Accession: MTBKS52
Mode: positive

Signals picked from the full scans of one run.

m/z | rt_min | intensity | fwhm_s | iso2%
634.890 | 17.36 | 8.1e1 | 18 | -
611.637 | 17.36 | 7.9e1 | 4 | -
502.442 | 17.36 | 3.7e1 | 3 | -
651.655 | 17.37 | 1.1e2 | 6 | -
706.715 | 17.37 | 9.9e1 | 5 | -
553.547 | 17.37 | 9.0e1 | 9 | -
569.576 | 17.37 | 8.1e1 | 6 | -
545.471 | 17.37 | 5.1e1 | 6 | -
765.714 | 17.37 | 3.3e1 | 6 | -
449.402 | 17.37 | 2.0e1 | 4 | -
102.094 | 17.37 | 1.7e1 | 3 | -
534.507 | 17.38 | 1.1e2 | 9 | -
352.363 | 17.38 | 1.1e2 | 2 | -
566.894 | 17.38 | 9.9e1 | 18 | -
115.089 | 17.38 | 9.4e1 | 55 | -
572.521 | 17.38 | 8.0e1 | 5 | -
539.530 | 17.38 | 8.0e1 | 5 | -
729.691 | 17.38 | 5.2e1 | 5 | -
468.458 | 17.38 | 3.4e1 | 4 | -
689.679 | 17.39 | 8.9e1 | 4 | -
529.448 | 17.39 | 3.8e1 | 7 | -
702.686 | 17.39 | 9.7e1 | 4 | -
700.676 | 17.39 | 9.4e1 | 9 | -
493.448 | 17.39 | 3.9e1 | 6 | -
1074.765 | 17.39 | 2.0e1 | 5 | -
535.496 | 17.40 | 6.6e1 | 4 | -
469.932 | 17.41 | 5.9e1 | 13 | -
484.496 | 17.41 | 4.8e1 | 3 | -
470.467 | 17.41 | 4.4e1 | 4 | -
777.547 | 17.41 | 3.7e1 | 4 | -
692.684 | 17.42 | 1.2e2 | 4 | -
567.565 | 17.42 | 1.1e2 | 6 | -
681.638 | 17.42 | 9.2e1 | 5 | -
639.661 | 17.42 | 6.4e1 | 4 | -
733.590 | 17.42 | 4.8e1 | 5 | -
698.655 | 17.43 | 9.3e1 | 2 | -
722.712 | 17.43 | 8.2e1 | 5 | -
715.681 | 17.43 | 5.3e1 | 3 | -
763.756 | 17.43 | 2.9e1 | 5 | -
103.959 | 17.43 | 2.4e1 | 4 | -
